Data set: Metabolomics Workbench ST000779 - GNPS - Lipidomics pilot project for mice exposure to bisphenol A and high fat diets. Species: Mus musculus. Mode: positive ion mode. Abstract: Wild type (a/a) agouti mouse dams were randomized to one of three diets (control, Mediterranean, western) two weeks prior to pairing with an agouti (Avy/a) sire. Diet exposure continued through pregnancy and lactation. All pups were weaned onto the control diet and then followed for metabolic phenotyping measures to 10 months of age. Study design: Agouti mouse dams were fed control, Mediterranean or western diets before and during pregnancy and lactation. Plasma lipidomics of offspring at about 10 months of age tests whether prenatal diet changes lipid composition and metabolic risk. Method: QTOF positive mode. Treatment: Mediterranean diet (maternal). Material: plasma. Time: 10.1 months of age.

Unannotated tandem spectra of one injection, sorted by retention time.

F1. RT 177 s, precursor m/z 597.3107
195.0361   24 / 310.9969   6 / 329.0080   17 / 353.0425   5 / 371.0548   100 / 539.3823   3 / 565.0830   8 / 597.3063   7

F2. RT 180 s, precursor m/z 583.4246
195.0358   100 / 329.0074   6 / 371.0549   83 / 389.0656   37 / 525.3773   3 / 565.0854   12 / 583.4278   34

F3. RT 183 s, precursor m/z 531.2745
119.0855   15 / 133.0647   6 / 235.1482   3 / 237.1635   1 / 243.1023   2 / 261.1103   1 / 263.1263   5 / 307.1174   4 / 379.2820   47 / 397.2009   8 / 411.1799   6 / 531.2748   100

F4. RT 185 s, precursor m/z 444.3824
59.0631   5 / 100.1122   3 / 265.2542   6 / 274.9754   13 / 283.2676   8 / 292.9833   5 / 310.2151   4 / 315.1804   16 / 328.2258   12 / 338.9696   6 / 339.1993   5 / 339.2369   4 / 339.2902   100 / 339.3237   5 / 342.2427   4 / 384.2550   4 / 427.3075   20 / 444.3826   6

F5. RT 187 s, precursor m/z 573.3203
133.1006   3 / 161.1324   26 / 184.0735   22 / 195.0360   12 / 217.0174   8 / 532.2290   7 / 534.3981   6 / 552.4023   100 / 573.3215   30

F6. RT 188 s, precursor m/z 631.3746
59.0639   20 / 161.1323   17 / 184.0729   3 / 195.0351   20 / 217.0172   9 / 307.1159   4 / 379.2619   5 / 437.1323   6 / 532.2333   25 / 546.3520   6 / 550.6862   4 / 552.4000   100 / 573.1831   3 / 573.2366   5 / 573.3245   81 / 573.4257   11 / 603.1786   4 / 614.1788   9

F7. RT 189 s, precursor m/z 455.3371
165.0902   8 / 195.0353   10 / 237.0825   10 / 261.1242   1 / 367.2832   21 / 431.1075   2 / 431.3350   1 / 431.3873   20 / 455.3342   100

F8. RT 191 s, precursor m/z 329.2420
271.2669   2 / 327.2901   100 / 329.2428   37

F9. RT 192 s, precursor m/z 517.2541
146.8736   2 / 148.8885   4 / 232.9833   9 / 250.9941   12 / 253.2529   1 / 269.0044   14 / 287.0153   2 / 327.2897   10 / 341.2397   2 / 345.3003   2 / 369.2889   35 / 369.3528   2 / 415.1470   1 / 517.2542   100

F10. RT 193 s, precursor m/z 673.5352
232.9820   2 / 250.9944   6 / 269.0044   22 / 287.0145   4 / 329.2438   88 / 367.2838   15 / 369.2877   8 / 389.2632   6 / 517.2556   100 / 517.3666   3 / 535.2667   2 / 577.3110   2 / 613.5061   7 / 615.1823   7 / 631.5117   10 / 632.1751   5 / 673.5339   59

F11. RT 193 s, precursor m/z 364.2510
255.2574   3 / 271.1605   2 / 277.2713   2 / 323.2277   53 / 329.2985   8 / 333.2962   2 / 341.0913   2 / 341.2365   100 / 347.3070   5 / 351.3107   99 / 355.2517   3 / 359.2418   4 / 359.2585   2

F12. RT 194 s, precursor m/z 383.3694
147.1151   3 / 161.1308   2 / 255.2603   3 / 323.2286   50 / 327.2192   3 / 327.2847   4 / 329.2951   11 / 340.1684   3 / 341.0923   4 / 341.2379   100 / 347.3088   2 / 351.3091   61 / 355.2543   4 / 359.2479   11 / 364.2743   3 / 381.2740   2 / 383.3650   11

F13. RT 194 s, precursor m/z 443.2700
217.0183   100 / 309.2119   16 / 323.2266   11 / 327.2208   20 / 341.2371   18 / 345.2322   3 / 359.2508   3 / 383.2501   10 / 411.0490   22 / 443.2683   31

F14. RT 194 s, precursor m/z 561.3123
195.0368   3 / 217.0179   100 / 309.2115   18 / 323.2271   20 / 327.2224   60 / 341.2383   52 / 345.2307   8 / 367.2700   3 / 367.2843   7 / 383.2533   16 / 383.2852   5 / 411.0504   18 / 443.2149   6 / 443.2653   67 / 443.3329   14 / 501.2676   7 / 501.3053   4 / 519.2779   4

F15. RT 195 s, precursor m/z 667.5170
217.0184   41 / 309.2117   16 / 323.2272   6 / 327.2214   37 / 341.2360   16 / 367.2849   4 / 383.2494   9 / 383.2864   4 / 411.0469   8 / 443.2668   29 / 443.3349   4 / 519.2831   7 / 537.3010   3 / 561.1317   3 / 561.3228   9 / 561.3903   3 / 607.5134   3 / 667.5208   100

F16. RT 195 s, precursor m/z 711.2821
217.0195   3 / 232.9835   2 / 309.2159   2 / 324.9083   3 / 327.2217   9 / 341.2362   5 / 342.9197   6 / 360.9293   3 / 367.2828   3 / 383.2467   3 / 427.0136   47 / 443.2712   3 / 445.0238   62 / 607.5031   2 / 651.1447   2 / 667.5208   34 / 709.0451   2 / 711.2857   100

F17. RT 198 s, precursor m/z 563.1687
184.0736   15 / 533.1611   3 / 534.3933   12 / 552.4020   100 / 563.1740   28

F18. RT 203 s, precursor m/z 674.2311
341.3067   4 / 415.3438   9 / 557.1627   5 / 614.1827   24 / 616.1788   100 / 674.2302   20

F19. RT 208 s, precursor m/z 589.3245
59.0634   15 / 201.0438   14 / 219.0550   10 / 395.0733   46 / 445.0218   2 / 511.3622   100 / 589.3290   89

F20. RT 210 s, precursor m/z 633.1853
149.0235   14 / 195.0353   9 / 196.0398   4 / 197.0406   5 / 279.1584   4 / 373.0589   5 / 391.2842   11 / 498.1497   18 / 555.1513   4 / 556.1529   5 / 557.1673   6 / 560.1509   5 / 571.1790   26 / 574.1641   3 / 615.1680   10 / 616.1762   70 / 618.1480   3 / 633.1807   100

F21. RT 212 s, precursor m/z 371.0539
116.9686   14 / 159.0148   2 / 184.8548   5 / 195.0364   99 / 252.9552   3 / 268.9504   8 / 285.2782   3 / 295.0038   3 / 309.2799   7 / 310.9979   12 / 329.0087   22 / 341.3067   100 / 353.0440   7 / 371.0555   98

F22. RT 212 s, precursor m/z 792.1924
184.0732   2 / 217.0187   25 / 341.2402   1 / 411.0489   7 / 598.1688   17 / 615.1696   1 / 616.1786   5 / 664.5281   1 / 682.5298   1 / 706.0823   1 / 773.5643   1 / 774.5562   1 / 789.7134   1 / 792.1981   100

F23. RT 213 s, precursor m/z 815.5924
323.2281   6 / 341.2372   9 / 397.2646   6 / 415.2715   4 / 457.2849   57 / 598.1671   19 / 603.0266   3 / 616.1750   6 / 621.0418   3 / 663.5250   3 / 681.5384   5 / 706.0976   2 / 755.5723   21 / 792.1939   100 / 792.5648   11 / 815.5950   69

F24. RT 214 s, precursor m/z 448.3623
310.3129   10 / 341.3071   11 / 365.3255   100 / 395.3155   3 / 413.3285   14 / 431.3373   7 / 448.3646   7

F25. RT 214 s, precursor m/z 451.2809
59.0642   9 / 195.0328   3 / 267.2646   4 / 310.3096   14 / 341.3055   34 / 365.3264   100 / 383.3186   6 / 395.3147   9 / 408.9811   3 / 413.3266   40 / 413.3619   2 / 431.3359   23 / 448.3661   23 / 451.2794   6

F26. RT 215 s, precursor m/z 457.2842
259.0649   1 / 323.2267   62 / 341.2372   55 / 359.2475   3 / 365.3263   1 / 397.2638   13 / 453.3195   29 / 457.2846   100

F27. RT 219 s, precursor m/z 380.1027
267.2693   4 / 268.2723   5 / 269.2757   13 / 287.2869   6 / 341.3064   6 / 342.3102   4 / 343.3128   100 / 345.3187   3 / 361.3232   47 / 363.3287   2 / 378.3472   3

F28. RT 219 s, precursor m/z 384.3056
264.2665   3 / 267.2679   4 / 268.2728   5 / 269.2761   6 / 287.2868   3 / 341.3037   4 / 342.2411   2 / 342.3088   7 / 343.3115   71 / 345.3156   7 / 361.3237   31 / 363.3336   4 / 378.3491   3 / 380.3473   2 / 381.2817   2 / 384.3071   100

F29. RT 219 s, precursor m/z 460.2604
267.2764   3 / 269.2768   3 / 323.2267   42 / 341.2375   39 / 341.3065   2 / 343.3115   25 / 359.2511   5 / 361.3248   12 / 383.1056   2 / 384.3073   64 / 397.2723   100 / 460.2570   69

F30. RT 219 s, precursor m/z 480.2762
249.2572   4 / 323.2279   36 / 341.2370   100 / 342.2444   4 / 343.3108   25 / 355.2641   6 / 359.2457   11 / 361.3230   10 / 384.3065   40 / 396.0353   7 / 397.2716   84 / 441.9862   7 / 445.2751   7 / 445.2896   4 / 460.2608   84 / 460.3640   15 / 462.2651   10 / 480.2801   36

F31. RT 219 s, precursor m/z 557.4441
223.0490   6 / 245.1588   10 / 323.2264   21 / 341.2381   7 / 341.3062   4 / 378.2904   100 / 397.2661   4 / 415.2748   14 / 460.2617   3 / 480.2803   2 / 557.4446   73

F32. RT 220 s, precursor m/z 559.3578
201.0441   49 / 219.0558   9 / 223.0504   6 / 245.1589   13 / 323.2280   26 / 324.2325   4 / 341.2399   19 / 341.3050   2 / 365.3259   14 / 378.2898   89 / 378.7922   4 / 379.2922   4 / 379.7935   5 / 380.2875   7 / 415.2757   13 / 557.3261   3 / 557.4445   48 / 559.3569   100

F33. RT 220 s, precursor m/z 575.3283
217.0184   100 / 378.2904   13 / 381.3002   9 / 557.4455   9 / 559.3547   3 / 575.3272   25

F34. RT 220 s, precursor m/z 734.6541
217.0195   3 / 267.2692   11 / 341.3064   56 / 359.3175   100 / 376.3436   60 / 378.2906   6 / 557.4429   5

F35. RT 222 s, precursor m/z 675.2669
285.2793   2 / 341.3068   54 / 407.1419   7 / 614.1827   1 / 615.1846   15 / 616.1803   2 / 617.1803   8 / 657.1709   1 / 675.2654   100

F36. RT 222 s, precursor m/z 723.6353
341.3038   4 / 364.3274   2 / 365.3252   90 / 407.1417   6 / 615.1841   19 / 616.1719   3 / 617.1795   9 / 657.1728   2 / 663.5309   2 / 675.1490   3 / 675.2655   100 / 723.6345   26

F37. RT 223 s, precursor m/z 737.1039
341.2377   4 / 341.3073   15 / 342.3092   20 / 343.3134   12 / 359.3170   23 / 360.3195   31 / 361.3233   19 / 365.3246   100 / 376.3430   11 / 377.3473   18 / 378.3501   11 / 615.1827   7 / 617.1769   5 / 663.5234   5 / 675.2629   38 / 723.4102   5 / 723.5527   17 / 723.6335   32

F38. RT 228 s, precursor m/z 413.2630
146.8731   2 / 148.8883   3 / 195.0358   2 / 217.0177   9 / 218.0215   7 / 219.0231   7 / 219.1097   2 / 232.9834   4 / 250.9930   7 / 269.0033   16 / 287.0156   3 / 293.0050   7 / 301.1417   6 / 311.0152   25 / 329.0259   3 / 353.0632   4 / 371.0545   1 / 413.2670   100

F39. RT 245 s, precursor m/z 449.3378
59.0631   32 / 195.0347   3 / 219.0224   3 / 269.0047   12 / 279.1631   5 / 293.0033   4 / 301.1404   9 / 311.0136   15 / 311.3040   3 / 312.2992   23 / 329.0258   6 / 353.0545   3 / 374.3377   9 / 388.9774   4 / 391.2849   18 / 413.2661   100 / 413.3217   3 / 449.3429   11

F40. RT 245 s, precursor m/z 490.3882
100.1121   15 / 195.0359   6 / 254.9998   11 / 269.0086   12 / 279.1631   21 / 301.1447   4 / 311.0203   18 / 312.2964   20 / 353.0674   6 / 388.9695   6 / 391.2798   12 / 413.2657   100 / 448.9903   7 / 449.0271   17 / 449.2320   8 / 449.2884   33 / 449.3369   32 / 490.3938   10

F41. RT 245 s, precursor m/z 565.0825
195.0353   25 / 268.9490   3 / 310.9969   5 / 329.0075   13 / 353.0446   2 / 371.0546   100 / 413.2659   2 / 565.0847   6

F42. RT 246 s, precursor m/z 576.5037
195.0355   21 / 268.9500   2 / 279.2315   7 / 310.9959   6 / 329.0084   13 / 353.0447   2 / 371.0542   100 / 541.4590   2 / 559.4722   14 / 565.0867   9 / 576.4968   6

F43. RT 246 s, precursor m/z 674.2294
195.0354   2 / 371.0541   11 / 441.9880   2 / 557.1654   4 / 559.4716   8 / 576.4080   2 / 576.4973   3 / 614.1822   25 / 616.1771   100 / 674.2303   19

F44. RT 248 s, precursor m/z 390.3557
116.9684   10 / 117.9718   3 / 195.0359   74 / 196.0397   75 / 281.2849   9 / 311.2955   100 / 330.0118   2 / 355.3217   43 / 372.0603   25 / 373.3326   46 / 383.3188   34 / 390.3603   7

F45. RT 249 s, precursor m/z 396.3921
59.0633   15 / 149.0232   5 / 256.2632   68 / 338.3428   100 / 396.3925   5

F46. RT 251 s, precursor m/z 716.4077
338.3401   9 / 396.3193   6 / 431.2278   12 / 479.3743   15 / 497.2024   7 / 525.4720   10 / 539.3005   6 / 543.4784   52 / 561.4865   100 / 563.2917   17 / 565.3000   30 / 578.4474   17 / 578.5186   37 / 616.1764   6 / 617.1852   17 / 674.1310   6 / 699.3788   60 / 716.4025   57

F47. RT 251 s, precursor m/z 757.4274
59.0636   4 / 184.0733   1 / 431.2284   3 / 543.4759   3 / 561.4882   8 / 563.2860   2 / 565.2984   6 / 578.5131   4 / 616.1779   2 / 617.1804   5 / 679.1589   2 / 699.3757   16 / 716.1474   2 / 716.3116   1 / 716.4029   12 / 716.4674   3 / 716.5632   7 / 757.4305   100

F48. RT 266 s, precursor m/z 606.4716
184.0728   5 / 217.0177   3 / 218.0211   2 / 252.2694   1 / 334.2415   15 / 352.2522   18 / 411.0475   2 / 412.0501   3 / 430.0498   1 / 570.4548   6 / 588.0587   1 / 588.4656   22 / 589.4659   1 / 606.4670   100

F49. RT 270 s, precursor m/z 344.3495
164.1529   2 / 238.9992   3 / 256.2569   3 / 303.2944   2 / 305.3097   9 / 321.2231   4 / 321.3180   18 / 323.3215   16 / 327.0768   3 / 340.2902   2 / 340.3489   100 / 344.3499   64

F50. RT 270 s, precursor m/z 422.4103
59.0634   24 / 305.3152   13 / 321.3159   15 / 323.3223   9 / 327.0778   6 / 340.3483   100 / 343.2436   3 / 343.2704   2 / 344.2530   4 / 344.3519   90 / 422.4127   13

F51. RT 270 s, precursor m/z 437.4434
100.1135   18 / 305.2078   7 / 309.2041   14 / 337.2344   7 / 340.3484   34 / 344.3544   48 / 365.2591   10 / 365.2775   8 / 374.2759   7 / 376.2915   37 / 377.2997   7 / 390.2683   9 / 392.2833   20 / 394.3007   100 / 395.3029   18 / 418.3286   8 / 435.3498   47 / 437.4472   7

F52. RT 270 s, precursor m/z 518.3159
341.2369   13 / 344.3466   18 / 360.3260   39 / 374.2743   13 / 376.2911   25 / 377.2778   27 / 394.2988   62 / 395.3060   11 / 396.9814   20 / 435.3426   26 / 435.3600   12 / 436.3130   100 / 436.3523   9 / 437.1237   10 / 437.3178   85 / 457.3238   42 / 457.3526   16 / 518.3138   27

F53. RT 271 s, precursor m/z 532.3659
156.1382   4 / 174.1510   3 / 195.0355   100 / 248.1862   4 / 325.3035   3 / 340.3442   8 / 360.3227   10 / 376.2842   6 / 394.2978   13 / 395.3043   4 / 435.3444   6 / 436.3116   18 / 436.3422   5 / 437.3139   10 / 457.2787   4 / 457.3275   4 / 518.2992   4 / 518.3153   6

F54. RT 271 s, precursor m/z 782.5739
184.0725   19 / 303.3042   5 / 321.3145   9 / 338.3428   100 / 427.2561   2 / 532.4501   5 / 588.0590   2 / 615.1827   6 / 616.1738   4 / 617.1795   14 / 673.5275   18 / 675.2305   2 / 675.3214   18 / 675.5341   9 / 675.6781   35 / 765.5549   2 / 782.5690   63

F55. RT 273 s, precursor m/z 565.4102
195.0360   30 / 237.0835   5 / 268.9491   3 / 310.9972   5 / 329.0080   14 / 353.0435   3 / 371.0548   100 / 413.3277   3 / 431.3376   3

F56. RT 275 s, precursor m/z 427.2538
164.9848   7 / 179.0004   12 / 180.9794   5 / 194.9956   7 / 196.9748   3 / 197.0111   2 / 210.9905   3 / 213.0056   3 / 214.9853   4 / 229.0014   6 / 247.0640   4 / 263.0588   3 / 265.0743   4 / 281.0681   2 / 295.2983   4 / 369.3371   24 / 387.3478   5 / 427.2513   100

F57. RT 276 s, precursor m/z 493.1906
159.0794   3 / 223.0519   12 / 238.9997   3 / 241.0614   5 / 287.0249   2 / 427.2531   17 / 433.0240   5 / 467.2437   100 / 467.3658   3 / 493.1916   39

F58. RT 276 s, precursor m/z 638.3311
223.0518   3 / 271.2061   2 / 279.1149   3 / 335.1776   4 / 453.1229   6 / 467.2467   4 / 493.1903   4 / 509.1851   21 / 565.2484   14 / 621.3113   100 / 638.3362   19

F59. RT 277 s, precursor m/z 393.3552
149.0239   11 / 369.3072   4 / 369.3367   100 / 369.3783   4 / 393.3568   40

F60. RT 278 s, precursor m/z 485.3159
351.2573   11 / 369.2687   12 / 369.3398   7 / 387.3429   3 / 409.3306   100 / 425.2992   3 / 485.3159   17
